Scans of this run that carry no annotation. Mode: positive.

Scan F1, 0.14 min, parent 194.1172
51.0231 1
58.0647 8
77.0355 7
79.0524 2
84.0788 2
89.0349 1
107.0450 43
111.0477 2
135.0377 100
135.0896 2
148.1048 1
152.0751 4
153.0536 2
176.0985 5
177.0951 2

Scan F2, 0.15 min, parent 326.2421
59.0656 2
84.0833 8
87.0426 3
88.1131 100
89.1162 4
100.1103 2
102.1254 2
112.0535 2
115.0402 4
127.0857 8
139.0133 2
154.0844 3
200.1427 3
207.1012 2
208.1666 8
213.1221 2
225.1257 4
225.1706 3
238.1490 2
239.1522 12
242.1736 8
243.1976 2
265.8694 3
265.9363 4
265.9949 3
266.0616 3
266.1443 7
267.1494 2
281.1648 5
284.1601 13
308.2592 2
309.1555 2
309.1700 5
309.1888 8
309.2264 42
326.2419 83

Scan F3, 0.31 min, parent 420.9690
80.9508 20
82.9449 11
179.0401 19
181.0415 14
186.8337 10
194.0755 10
198.9643 16
235.8686 14
240.9802 31
246.8731 15
256.9989 64
285.0446 15
287.0415 20
289.0454 18
290.0037 18
300.7526 35
300.9887 16
301.0174 10
314.0104 31
320.1646 16
325.0454 18
326.0320 11
338.0432 17
338.1735 41
338.9706 46
340.0435 28
342.0472 14
342.9032 11
344.0588 11
360.6777 13
360.7012 31
361.0544 14
361.1456 26
377.1848 12
395.0394 18
420.9690 100

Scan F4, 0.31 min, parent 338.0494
71.0355 22
73.0323 5
88.0602 25
90.0595 3
105.0858 8
107.0834 2
124.0344 4
126.0346 3
141.0603 2
143.0581 3
162.0417 2
177.0357 94
179.0322 100
194.0590 6
196.0560 5
230.0354 4
232.0343 12
249.0631 1
283.0434 4
285.0342 16
287.0376 2
336.0314 3

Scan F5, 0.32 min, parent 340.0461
71.0382 11
73.0347 6
88.0640 11
90.0617 7
105.0909 5
107.0866 3
124.0384 1
126.0357 3
128.0395 1
131.0672 2
141.0647 3
143.0606 4
144.9592 1
164.0684 2
177.0422 33
179.0399 100
181.0363 38
194.0685 2
196.0680 3
197.9625 1
198.0650 3
230.0439 2
232.0412 11
234.0403 7
285.0469 9
287.0436 19
289.0383 1
323.2157 4
338.0546 3
340.0473 8

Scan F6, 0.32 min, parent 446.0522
71.0390 4
73.0348 4
88.0634 13
90.0626 4
105.0923 5
141.0646 4
177.0431 78
179.0392 100
181.0350 25
194.0688 11
196.0679 13
221.1456 4
230.0448 9
232.0421 26
234.0401 8
247.0754 3
283.0513 11
285.0484 67
286.0457 8
287.0453 53
336.0583 17
338.0510 80
339.0499 11
340.0467 83
342.0407 10
389.0686 5
391.0514 18
393.0495 22
395.0510 5
428.1648 6
428.7603 3
429.2238 12
429.2417 7
437.2678 4
444.0574 9
446.0583 13

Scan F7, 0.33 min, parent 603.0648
173.0803 7
177.0425 34
179.0408 23
230.0449 14
232.0456 11
283.0543 30
284.0488 13
285.0489 33
336.0569 71
337.0536 31
338.0522 100
340.0532 10
363.7036 15
389.0518 43
390.0457 6
390.0576 15
390.1984 8
391.0502 49
442.0591 26
443.0573 24
443.0732 15
444.0480 27
444.0621 17
446.0447 17
462.2681 11
468.5532 12
469.5497 14
470.5512 26
480.2689 9
495.0611 11
497.0618 17
533.3239 41
550.0576 43
550.0751 8
550.3368 23
586.2839 13

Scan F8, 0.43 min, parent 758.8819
136.9411 14
218.9455 14
234.9134 8
300.9451 34
316.8384 4
316.9183 47
324.9115 3
332.8923 5
340.8814 4
382.9505 9
398.9232 15
414.8962 9
464.9533 10
480.9243 44
496.8995 24
562.9279 16
563.2430 3
563.3737 3
572.8808 3
578.9011 51
579.1940 10
594.8019 3
594.8672 12
594.8898 5
600.7754 3
654.7476 4
660.8187 12
660.9023 22
661.0172 4
661.1087 3
676.8564 6
676.8817 4
698.6705 3
698.8188 7
699.1219 4
758.8781 100

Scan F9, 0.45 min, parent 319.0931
94.9299 3
136.9393 13
138.9371 19
160.9016 1
176.8750 3
176.9307 1
218.9405 6
220.9391 11
221.0360 1
234.9153 1
236.9137 6
236.9377 1
237.1409 1
258.9901 1
259.1020 1
259.1338 1
274.9077 8
302.1686 1
319.0931 100

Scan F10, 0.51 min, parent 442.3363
57.0380 1
59.0509 9
88.1143 2
99.0793 1
115.0772 2
117.0922 9
133.0879 3
157.1252 1
175.1312 14
233.1761 10
251.1823 2
291.2209 4
309.2270 1
315.1610 1
327.1970 3
349.2632 1
393.7521 2
425.3112 88
433.7240 1
442.3354 100

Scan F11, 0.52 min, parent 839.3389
425.1339 33
453.1642 100
839.3344 12

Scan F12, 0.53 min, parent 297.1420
67.0569 3
79.0535 3
83.0476 2
95.0904 3
105.0690 10
105.0756 3
123.0811 4
129.0588 2
133.0637 62
133.0854 2
135.0740 3
147.0604 2
149.0211 2
150.0307 5
153.0627 2
154.0950 3
163.1075 2
167.0070 5
179.1357 3
183.1171 5
210.1589 3
213.1230 2
221.1852 3
233.1180 2
237.1756 9
241.0808 3
243.2140 8
261.2133 3
279.1262 13
279.2103 3
279.2303 9
280.1592 3
280.1946 3
280.2154 3
280.2306 4
297.1438 100

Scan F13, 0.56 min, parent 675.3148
59.0514 3
115.0729 1
117.0904 7
175.1314 9
176.1332 2
233.1734 4
234.1758 2
261.1112 1
291.2101 2
292.2210 2
350.2722 2
407.2998 1
408.3047 2
409.1569 1
425.1311 2
437.1915 100
438.1947 3
453.1641 8
455.1684 2
460.2768 2
595.3625 4
615.1004 1
657.4783 2
658.4795 33
673.3559 1
675.3179 16

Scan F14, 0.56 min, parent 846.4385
119.0854 13
135.0802 5
281.1376 11
295.1171 3
397.1998 3
413.8921 1
415.2094 100
432.2361 46
846.4382 18

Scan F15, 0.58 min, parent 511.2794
97.0763 19
384.2314 1
437.1927 22
437.2213 2
449.1137 2
451.3839 2
453.1646 100
458.3175 4
462.8231 4
471.3403 10
494.2084 2
511.2718 21

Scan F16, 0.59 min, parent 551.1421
453.1656 100
469.1527 1
491.1235 2
551.1384 13

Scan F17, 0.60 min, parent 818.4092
105.0702 1
119.0859 11
135.0795 3
267.1222 2
281.1379 5
295.1152 2
387.1789 26
397.2007 1
404.2041 15
415.2102 100
432.2359 59
818.4111 37

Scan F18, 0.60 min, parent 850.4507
119.0838 14
120.0880 8
135.0822 3
136.0855 2
281.1366 5
282.1391 3
283.1440 4
296.1184 2
297.1225 2
415.2089 19
416.2128 58
417.2153 89
418.2155 59
419.2211 25
432.2070 1
432.2339 12
433.2363 31
434.2433 53
435.1594 3
435.2431 39
436.1718 6
436.2052 2
436.2510 16
436.3027 3
437.1793 3
437.1983 11
438.1811 8
438.2132 2
453.1650 2
454.1732 5
753.4857 6
753.5203 5
770.4383 5
770.4811 4
790.3531 2
850.4512 100

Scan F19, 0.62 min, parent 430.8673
88.1126 4
119.0790 3
119.0882 3
120.0838 1
133.0654 100
135.0808 7
135.0913 1
151.0774 11
177.1229 3
279.1310 5
281.1389 5
297.1334 91
367.3037 4
382.2092 6
395.2946 8
413.1906 21
413.2608 4
413.2946 15
414.1993 14
414.2240 2
415.2165 39

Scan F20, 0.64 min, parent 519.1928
104.1070 1
437.1923 100
453.1655 3
459.1766 3
519.1942 17

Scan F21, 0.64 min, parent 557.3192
84.0816 3
89.0620 2
102.0904 2
115.0784 3
125.1102 3
133.0827 1
142.1336 1
143.0843 2
143.1173 100
143.1539 19
229.0568 2
363.1191 5
363.1469 2
371.2253 7
372.2264 6
415.1999 2
437.1884 8
439.2109 2
455.1922 3
475.1461 1
475.1637 1
495.1306 3
497.2017 40
497.2827 2
504.1091 2
513.2078 2
540.4069 2
557.3154 42

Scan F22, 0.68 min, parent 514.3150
55.0574 1
83.0871 3
100.1135 35
119.0860 17
133.0649 1
135.0799 4
281.1375 3
295.1168 1
397.1993 1
415.2101 31
454.1625 1
512.6733 1
514.3134 100

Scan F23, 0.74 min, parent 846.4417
119.0856 10
135.0799 3
281.1373 7
295.1158 2
397.1984 2
415.2089 100
432.2357 30
846.4359 15

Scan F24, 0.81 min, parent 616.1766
230.2457 1
459.2769 1
498.1535 1
557.1600 11
599.4326 3
616.1738 100

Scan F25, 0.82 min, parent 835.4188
287.1453 2
420.1837 2
420.2116 2
421.2155 100
437.1913 74
453.1654 2
737.4974 1
753.4747 1

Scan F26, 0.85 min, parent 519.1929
119.0874 3
120.0890 3
135.0797 2
184.0750 2
185.0750 1
303.1204 1
325.1018 2
415.2104 3
416.1967 1
416.2163 9
437.1943 100
453.1742 1
459.1732 22
501.3174 3
502.2834 8
519.1915 33

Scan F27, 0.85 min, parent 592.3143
88.1129 14
89.0605 2
100.1128 2
133.0880 4
177.1113 3
178.1242 1
221.1305 2
257.2379 2
257.2499 1
301.2816 2
327.2033 6
437.1846 4
437.2063 1
438.2014 3
451.1592 5
451.1900 2
453.1634 1
493.2145 2
495.3909 25
495.4364 5
512.4142 100
532.1687 1
592.3173 96

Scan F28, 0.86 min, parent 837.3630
415.1999 2
415.2152 1
421.1902 4
421.2180 2
422.2025 6
423.1555 80
423.2070 7
437.1967 9
438.1911 8
439.1904 4
453.1667 100
495.1977 1
495.2259 1
820.5580 1
820.5822 3
837.3646 30

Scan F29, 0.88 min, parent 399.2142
57.0759 1
83.0507 5
88.1126 2
102.1294 1
117.0688 1
119.0851 21
120.0883 2
128.0632 1
129.0600 1
129.0718 3
135.0762 3
147.0799 1
147.1178 1
157.0994 2
175.0127 6
199.0710 3
220.1207 1
227.0433 8
231.0757 2
234.9895 1
235.1481 6
237.1549 1
253.1593 2
256.9633 10
257.0435 4
279.1180 1
283.1082 6
287.0674 22
299.1584 8
338.8922 3
338.9668 44
339.2194 2
343.1292 100
343.1628 2
364.2880 2
381.3285 2

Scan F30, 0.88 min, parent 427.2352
59.0637 26
71.0846 1
85.1040 2
88.1148 2
100.1159 2
119.0864 4
133.0636 1
133.0871 3
177.1078 3
260.2258 1
262.9773 5
283.1736 4
284.1807 3
298.2129 2
306.8368 2
323.0186 2
340.2130 6
344.9809 2
344.9968 1
356.2746 1
367.2155 1
369.2278 1
374.2780 5
409.2789 4
409.3046 1
410.3153 13
418.8022 6
427.2357 100

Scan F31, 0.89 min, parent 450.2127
88.1145 4
91.0536 2
107.0832 3
115.0541 1
119.0860 46
133.0658 1
135.0789 7
165.0322 2
175.0100 5
207.1044 1
293.0318 4
316.1041 1
337.0214 2
338.0241 2
349.1002 14
362.7179 1
391.1735 1
393.0835 4
394.0872 8
397.3064 9
405.1533 15
406.2265 6
415.3338 2
432.8803 6
432.9001 1
433.1771 100
450.2140 64

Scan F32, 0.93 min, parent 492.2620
59.0637 2
88.0761 1
88.1128 28
102.1247 4
104.1071 1
124.9994 1
184.0711 8
184.0847 2
251.0454 2
307.1059 3
349.1887 1
363.1713 6
419.2283 4
419.2486 1
421.3107 1
439.3289 2
457.3301 3
457.3555 1
474.3014 7
475.1928 2
475.2045 1
475.2228 3
475.2408 1
475.2490 1
475.2920 10
492.2637 100

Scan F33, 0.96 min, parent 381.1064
59.0626 1
60.0831 1
88.1087 2
100.1075 1
102.1295 3
103.1251 2
103.1340 1
133.0637 1
154.9334 1
155.0788 1
172.9388 3
185.0935 1
200.9716 3
216.9327 4
239.1360 1
260.9551 16
279.0222 2
280.1219 3
298.9638 3
321.0140 2
321.1354 2
321.1734 1
321.2088 3
321.2325 4
336.9568 2
343.2161 1
363.2935 2
364.3138 4
381.1088 100

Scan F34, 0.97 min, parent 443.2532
55.0621 1
59.0624 26
83.0912 1
100.1136 4
101.1144 3
119.0855 5
120.0951 1
147.1230 1
177.1198 1
262.9172 2
263.1224 5
263.1398 2
264.1311 6
272.0646 1
278.9715 1
305.2227 1
323.1862 2
339.0057 4
360.9585 4
383.1884 2
383.2720 2
398.2033 7
443.2566 100

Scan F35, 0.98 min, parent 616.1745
89.0607 1
133.0851 1
177.1109 1
459.2765 3
498.1433 2
557.1620 11
599.4338 6
616.1733 100

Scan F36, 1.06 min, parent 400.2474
81.0383 2
83.0504 1
88.0758 3
88.1124 100
102.0885 1
102.1300 4
105.0710 2
119.0842 6
120.0862 4
133.0642 32
135.0794 3
157.0921 2
159.1184 4
169.1006 1
187.1095 10
199.0705 3
233.1149 45
237.1636 2
238.1667 2
249.1128 4
266.1413 2
271.1504 6
280.1242 2
284.1046 1
291.1600 2
313.1688 2
318.1159 5
337.1680 2
337.1897 3
338.9612 3
339.9624 6
382.2890 4
383.1849 13
383.2141 2
383.2715 1
400.2472 45

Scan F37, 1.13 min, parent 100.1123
53.0418 8
54.8920 2
55.0571 100
55.0773 2
58.0697 5
59.0667 1
72.0879 2
83.0875 86
100.1144 88

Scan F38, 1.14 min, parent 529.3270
59.0644 15
85.1000 3
88.1147 10
89.0588 11
99.1242 8
115.0842 16
133.0890 22
177.1088 13
184.0779 2
221.1450 4
265.1535 13
274.2459 5
274.2756 9
283.1778 5
301.1416 5
371.2319 7
372.2266 18
456.2728 12
457.2303 4
470.2080 37
470.2357 14
512.2626 2
512.3865 100
516.2982 30
516.3189 8

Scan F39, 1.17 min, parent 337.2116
59.0633 100
84.0797 2
88.1180 1
105.0681 4
119.0854 3
133.0627 16
145.0636 1
151.1100 4
153.0332 2
159.1172 3
187.1120 14
208.1363 1
216.9431 12
236.1418 5
238.1598 2
254.1501 7
277.1094 3
279.0795 2
279.0960 2
279.2291 5
283.1403 3
319.2552 5
337.2100 86

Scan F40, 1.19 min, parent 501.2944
59.0631 18
416.2091 1
419.1827 7
419.2164 1
441.2476 2
441.3513 1
501.2945 100

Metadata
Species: Rattus norvegicus
Run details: sex: Female; strain: low responder to training (LRT); treatment: 8 weeks exercise training; material: plasma; time: 106 week of age; method: RP LC-QTOF
Data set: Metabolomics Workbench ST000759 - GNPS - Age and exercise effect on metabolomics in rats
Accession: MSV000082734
